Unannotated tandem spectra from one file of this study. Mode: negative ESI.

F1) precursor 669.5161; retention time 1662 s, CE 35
(243.142,0.07); (255.253,0.13); (261.155,0.12); (396.923,0.03); (413.252,0.05); (431.264,0.47); (432.268,0.07); (499.405,1.00); (500.409,0.22); (534.295,0.11)

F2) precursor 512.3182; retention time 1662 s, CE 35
(376.894,0.02); (432.295,1.00); (433.259,0.25)

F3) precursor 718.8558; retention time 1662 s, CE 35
(378.918,0.22); (446.817,0.14); (446.905,0.61); (514.892,0.49); (582.789,0.33); (582.879,1.00); (583.075,0.39); (650.785,0.23); (650.868,0.28); (651.061,0.38)

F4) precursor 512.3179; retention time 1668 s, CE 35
(432.293,1.00); (433.264,0.24); (443.809,0.01); (444.878,0.01)

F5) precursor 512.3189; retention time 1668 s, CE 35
(376.878,0.01); (432.289,1.00); (433.272,0.27); (444.780,0.03); (444.897,0.01)

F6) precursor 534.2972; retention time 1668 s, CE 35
(368.968,0.58); (398.920,0.48); (414.336,1.00); (415.339,0.22); (437.274,0.65); (438.277,0.16); (466.845,0.16); (490.303,0.67); (491.306,0.15); (516.284,0.31)

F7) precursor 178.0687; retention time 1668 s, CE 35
(134.018,0.46); (134.024,1.00); (134.971,0.01)

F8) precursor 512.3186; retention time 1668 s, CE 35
(432.251,1.00); (433.233,0.26); (444.839,0.01)

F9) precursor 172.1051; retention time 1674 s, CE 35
(129.036,0.03); (131.025,0.01); (145.140,0.02); (156.052,1.00); (156.986,0.73)

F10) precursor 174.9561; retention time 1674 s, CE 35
(130.953,1.00); (146.913,0.02); (147.043,0.03)

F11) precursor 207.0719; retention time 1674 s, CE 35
(104.940,0.14); (105.066,0.06); (118.907,0.12); (161.062,1.00); (162.065,0.04); (162.901,0.14); (163.093,0.10); (164.088,0.09); (172.105,0.09); (176.882,0.25)

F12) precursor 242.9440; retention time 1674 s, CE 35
(148.870,0.01); (174.901,1.00); (198.977,0.02)

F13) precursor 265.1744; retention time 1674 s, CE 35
(96.950,1.00); (196.911,0.01)

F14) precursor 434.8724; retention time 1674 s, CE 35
(304.839,1.00); (305.902,0.01); (305.913,0.01)

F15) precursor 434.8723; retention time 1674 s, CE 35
(304.852,1.00); (305.833,0.02); (305.944,0.01)

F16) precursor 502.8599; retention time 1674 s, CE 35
(304.900,0.03); (434.795,1.00); (435.765,0.09)

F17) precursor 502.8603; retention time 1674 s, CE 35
(434.816,1.00); (435.776,0.02); (435.878,0.02)

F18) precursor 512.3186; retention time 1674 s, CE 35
(376.823,0.01); (432.259,1.00); (433.223,0.23); (444.845,0.01)

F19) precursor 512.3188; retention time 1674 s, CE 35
(432.252,1.00); (433.294,0.26); (444.861,0.01)

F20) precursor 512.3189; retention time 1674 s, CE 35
(432.262,1.00); (433.237,0.28)

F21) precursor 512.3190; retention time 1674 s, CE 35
(432.216,1.00); (433.208,0.25)

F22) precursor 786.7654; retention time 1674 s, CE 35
(304.914,0.11); (434.871,0.33); (502.858,0.31); (568.822,0.11); (570.846,0.25); (582.801,0.20); (636.810,0.08); (638.771,0.18); (650.789,0.98); (718.778,1.00)

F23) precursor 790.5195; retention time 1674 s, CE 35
(418.212,0.34); (419.215,0.05); (518.817,0.03); (654.789,0.09); (710.550,0.14); (711.553,0.05); (722.708,0.06); (723.495,0.04); (745.519,1.00); (746.522,0.36)

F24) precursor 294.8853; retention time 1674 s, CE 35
(96.960,0.02); (136.932,0.03); (164.927,1.00); (165.930,0.02); (248.886,0.01); (266.891,0.02)

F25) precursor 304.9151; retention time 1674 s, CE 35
(146.961,0.07); (174.956,1.00); (175.959,0.02); (276.919,0.05)

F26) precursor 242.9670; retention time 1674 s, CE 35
(148.971,0.09); (153.045,0.05); (174.973,1.00); (175.976,0.03); (225.171,0.01)

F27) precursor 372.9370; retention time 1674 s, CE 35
(278.941,0.08); (304.943,1.00); (305.947,0.05)

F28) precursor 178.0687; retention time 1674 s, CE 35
(133.992,1.00)

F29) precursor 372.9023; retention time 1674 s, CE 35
(278.914,0.06); (304.914,1.00); (305.917,0.05)

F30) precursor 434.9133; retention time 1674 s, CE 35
(174.974,0.02); (304.944,1.00); (305.948,0.05)

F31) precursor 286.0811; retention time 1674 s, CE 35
(112.985,1.00); (156.895,0.17); (166.924,0.05); (196.845,0.12); (207.066,0.08); (218.982,0.13); (226.135,0.02); (240.853,0.03); (241.145,0.20); (242.851,0.02)

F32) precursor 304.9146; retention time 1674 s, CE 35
(146.961,0.07); (174.956,1.00); (175.959,0.03); (276.919,0.05)

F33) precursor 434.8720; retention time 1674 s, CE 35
(174.956,0.03); (304.914,1.00); (305.917,0.04)

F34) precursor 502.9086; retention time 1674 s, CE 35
(304.945,0.04); (372.938,0.01); (408.913,0.01); (434.914,1.00); (435.918,0.07)

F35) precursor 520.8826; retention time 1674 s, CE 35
(174.974,0.02); (304.944,0.54); (305.948,0.03); (372.938,0.08); (392.000,0.02); (452.888,1.00); (453.890,0.09); (464.887,0.05); (474.870,0.01); (476.888,0.02)

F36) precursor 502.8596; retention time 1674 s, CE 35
(304.914,0.04); (372.901,0.01); (408.872,0.01); (434.871,1.00); (435.874,0.07)

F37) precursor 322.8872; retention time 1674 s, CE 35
(174.956,0.15); (191.946,0.03); (232.891,0.18); (248.886,0.05); (250.902,0.03); (260.897,0.08); (276.881,1.00); (277.884,0.04); (278.897,0.75); (279.894,0.11)

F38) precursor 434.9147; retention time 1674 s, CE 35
(304.903,1.00); (304.908,0.25); (305.844,0.02)

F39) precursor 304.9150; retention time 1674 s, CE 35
(146.961,0.07); (174.956,1.00); (175.959,0.03); (276.919,0.05)

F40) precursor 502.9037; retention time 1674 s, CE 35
(304.940,0.04); (372.933,0.01); (408.907,0.01); (434.909,1.00); (435.912,0.07)

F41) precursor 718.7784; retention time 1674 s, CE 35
(304.914,0.05); (434.871,0.29); (502.858,0.26); (568.822,0.03); (570.846,0.11); (582.801,0.28); (583.804,0.02); (650.713,0.04); (650.789,1.00); (651.792,0.05)

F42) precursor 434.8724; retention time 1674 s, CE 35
(304.889,1.00); (305.827,0.03)

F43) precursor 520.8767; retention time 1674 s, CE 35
(174.969,0.02); (304.939,0.54); (305.942,0.02); (322.913,0.01); (372.932,0.08); (452.883,1.00); (453.885,0.09); (464.882,0.05); (474.864,0.01); (476.882,0.02)

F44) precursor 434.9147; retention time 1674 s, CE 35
(304.891,1.00); (305.871,0.01)

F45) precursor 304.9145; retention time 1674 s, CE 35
(174.920,1.00); (260.851,0.05); (260.862,0.01)

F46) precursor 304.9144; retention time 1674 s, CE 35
(174.898,1.00); (260.849,0.02)

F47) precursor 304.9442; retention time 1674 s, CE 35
(174.951,1.00); (260.882,0.02)

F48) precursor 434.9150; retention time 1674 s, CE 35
(304.856,1.00)

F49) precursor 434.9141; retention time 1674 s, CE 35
(304.879,1.00)

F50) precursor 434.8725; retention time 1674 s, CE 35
(304.904,1.00); (305.820,0.03)

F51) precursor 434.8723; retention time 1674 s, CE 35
(304.869,1.00)

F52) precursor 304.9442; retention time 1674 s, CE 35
(174.894,1.00); (175.901,0.01)

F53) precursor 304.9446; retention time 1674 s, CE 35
(174.939,1.00)

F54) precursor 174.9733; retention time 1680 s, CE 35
(130.963,1.00); (146.915,0.02); (146.975,0.02)

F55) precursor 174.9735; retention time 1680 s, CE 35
(130.874,1.00); (146.922,0.03); (146.928,0.02)

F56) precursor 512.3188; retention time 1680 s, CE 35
(432.273,1.00); (433.256,0.26); (444.762,0.03); (444.864,0.01)

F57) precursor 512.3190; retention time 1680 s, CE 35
(432.302,1.00); (433.230,0.25); (444.751,0.02)

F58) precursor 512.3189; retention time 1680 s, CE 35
(376.880,0.01); (432.280,1.00); (433.265,0.23)

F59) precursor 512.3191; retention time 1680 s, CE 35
(432.236,1.00); (433.290,0.23); (444.879,0.01)

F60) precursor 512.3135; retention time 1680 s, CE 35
(432.348,1.00); (433.352,0.24)

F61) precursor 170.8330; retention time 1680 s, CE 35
(74.961,0.05); (109.065,0.09); (111.019,0.09); (125.884,0.37); (126.055,0.05); (126.881,1.00); (127.076,0.59); (127.881,0.17); (127.941,0.05); (153.091,0.04)

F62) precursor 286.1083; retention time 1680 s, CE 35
(112.996,1.00); (156.910,0.16); (166.940,0.06); (196.864,0.14); (207.086,0.16); (219.003,0.09); (240.876,0.07); (241.169,0.24); (241.975,0.05); (242.874,0.04)

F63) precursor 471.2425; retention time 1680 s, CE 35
(322.886,0.53); (336.831,0.11); (351.163,1.00); (352.166,0.18); (391.285,0.07); (402.847,0.11); (402.883,0.14); (413.200,0.12); (425.912,0.18); (427.235,0.06)

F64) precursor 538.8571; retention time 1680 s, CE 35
(232.915,0.07); (276.909,0.07); (322.919,0.59); (390.912,0.16); (404.859,0.08); (408.912,0.24); (470.862,1.00); (471.158,0.10); (471.863,0.06); (520.807,0.06)

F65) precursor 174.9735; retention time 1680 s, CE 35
(130.941,1.00)

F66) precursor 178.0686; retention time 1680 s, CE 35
(134.079,1.00)

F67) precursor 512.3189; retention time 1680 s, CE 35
(432.264,1.00); (433.256,0.26)

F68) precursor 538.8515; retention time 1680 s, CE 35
(232.909,0.08); (276.903,0.07); (278.937,0.06); (322.913,0.58); (390.907,0.15); (404.853,0.07); (408.907,0.45); (470.857,1.00); (471.152,0.06); (471.858,0.10)

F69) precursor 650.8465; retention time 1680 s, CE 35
(304.938,0.11); (434.907,0.74); (435.911,0.08); (452.883,0.06); (502.901,0.36); (508.844,0.04); (582.763,0.03); (582.851,1.00); (583.852,0.10); (594.851,0.19)

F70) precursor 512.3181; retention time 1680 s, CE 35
(432.278,1.00); (433.250,0.26)

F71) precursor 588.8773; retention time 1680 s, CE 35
(304.945,0.19); (372.939,0.09); (434.915,0.05); (440.933,0.05); (441.170,0.05); (452.889,0.43); (453.890,0.05); (499.111,0.04); (520.882,1.00); (521.886,0.09)

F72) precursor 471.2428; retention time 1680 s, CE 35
(174.955,0.10); (320.886,0.12); (322.886,0.82); (325.184,0.11); (334.822,0.14); (336.832,0.16); (351.163,1.00); (352.167,0.16); (391.285,0.36); (453.791,0.10)

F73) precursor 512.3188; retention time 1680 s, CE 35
(432.354,1.00); (433.357,0.24)

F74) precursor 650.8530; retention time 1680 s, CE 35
(304.945,0.10); (434.915,0.73); (435.918,0.05); (452.889,0.03); (502.908,0.36); (503.911,0.03); (514.848,0.02); (582.858,1.00); (583.860,0.11); (594.857,0.10)

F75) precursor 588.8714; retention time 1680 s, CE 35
(304.940,0.19); (372.933,0.10); (438.903,0.04); (440.927,0.06); (441.164,0.05); (452.884,0.46); (453.886,0.05); (499.104,0.05); (520.877,1.00); (521.880,0.10)

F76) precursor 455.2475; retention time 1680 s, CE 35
(304.913,0.71); (319.889,0.25); (325.184,0.79); (326.187,0.14); (375.290,0.14); (386.860,0.17); (387.187,0.22); (387.815,0.23); (412.246,1.00); (430.257,0.41)

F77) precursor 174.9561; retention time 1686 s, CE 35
(130.915,1.00); (146.908,0.03); (146.954,0.03)

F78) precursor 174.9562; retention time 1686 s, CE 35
(130.947,1.00); (146.934,0.10)

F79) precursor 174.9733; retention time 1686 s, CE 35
(130.971,1.00); (146.967,0.02); (146.986,0.02)

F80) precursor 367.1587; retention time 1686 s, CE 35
(174.956,0.24); (175.959,0.10); (200.954,0.33); (231.931,0.34); (286.145,0.10); (288.124,0.15); (299.825,0.14); (299.919,1.00); (323.856,0.26); (323.916,0.37)

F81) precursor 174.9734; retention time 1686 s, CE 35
(130.902,1.00); (146.884,0.02); (147.036,0.03)

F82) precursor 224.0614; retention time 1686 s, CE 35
(79.956,0.13); (97.958,0.18); (98.954,0.75); (100.003,0.09); (133.904,1.00); (176.976,0.09); (179.906,0.37); (187.868,0.08); (197.063,0.93); (197.075,0.51)

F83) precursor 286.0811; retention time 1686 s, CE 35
(112.985,1.00); (127.870,0.34); (207.066,0.03); (218.982,0.03); (239.903,0.19); (241.145,0.13); (241.952,0.06); (249.934,0.15); (255.899,0.05); (257.913,0.03)

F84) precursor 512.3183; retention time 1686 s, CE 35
(432.284,1.00); (433.229,0.25); (444.759,0.03)

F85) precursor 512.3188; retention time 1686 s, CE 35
(432.287,1.00); (433.212,0.26)

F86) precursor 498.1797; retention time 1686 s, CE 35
(367.158,0.02); (368.161,0.02); (369.174,0.11); (379.194,0.05); (418.212,0.19); (419.215,0.04); (429.781,0.02); (430.860,0.03); (453.181,1.00); (454.183,0.23)

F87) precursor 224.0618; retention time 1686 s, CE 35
(96.960,1.00); (98.956,0.02); (133.906,0.03); (179.910,0.01)

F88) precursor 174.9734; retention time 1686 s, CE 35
(130.916,1.00)

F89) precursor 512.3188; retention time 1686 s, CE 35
(432.287,1.00); (433.256,0.14)

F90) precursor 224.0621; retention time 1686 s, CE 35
(97.958,0.10); (98.954,0.47); (133.904,1.00); (163.999,0.10); (179.906,0.15); (180.914,0.15); (187.868,0.18); (187.878,0.10); (197.063,0.41); (197.075,0.21)

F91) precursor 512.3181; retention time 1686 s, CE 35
(432.271,1.00); (433.249,0.26)

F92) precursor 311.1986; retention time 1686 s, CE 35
(170.020,0.01); (174.973,0.02); (183.029,0.34); (184.037,0.13); (197.046,0.02); (198.054,0.03); (242.967,0.04); (247.230,0.02); (266.893,0.03); (311.198,1.00)

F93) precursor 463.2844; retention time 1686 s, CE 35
(375.304,0.08); (394.831,0.25); (394.890,0.07); (416.980,0.08); (418.949,0.08); (419.221,0.33); (419.294,0.94); (420.223,0.08); (420.296,0.16); (463.283,1.00)

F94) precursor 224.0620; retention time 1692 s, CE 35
(96.960,1.00); (98.954,0.04); (133.904,0.10); (150.053,0.01); (163.999,0.01); (179.052,0.03); (179.906,0.01); (179.924,0.01); (180.914,0.01)

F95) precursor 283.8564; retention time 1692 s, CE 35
(125.871,1.00); (152.975,0.04); (203.884,0.02); (204.025,0.03); (238.852,0.03); (239.029,0.02); (239.858,0.07); (239.875,0.04); (254.851,0.02); (254.874,0.02)

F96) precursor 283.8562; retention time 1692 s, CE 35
(125.873,1.00); (126.873,0.02); (152.978,0.02); (203.889,0.03); (204.030,0.04); (238.857,0.03); (239.864,0.08); (264.981,0.01)

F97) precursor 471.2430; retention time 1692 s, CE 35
(320.885,0.02); (322.886,0.01); (325.184,0.05); (334.862,0.01); (335.862,0.02); (351.163,1.00); (352.167,0.19); (391.285,0.10); (392.289,0.02); (427.124,0.03)

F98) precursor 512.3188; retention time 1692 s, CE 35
(432.255,1.00); (433.259,0.26)

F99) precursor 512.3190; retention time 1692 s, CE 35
(432.260,1.00); (433.280,0.28); (443.764,0.01)

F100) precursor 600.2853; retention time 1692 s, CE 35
(241.012,0.47); (283.264,1.00); (284.267,0.29); (315.048,0.50); (369.174,0.17); (419.256,0.76); (420.260,0.29); (480.278,0.79); (509.742,0.25); (533.082,0.21)
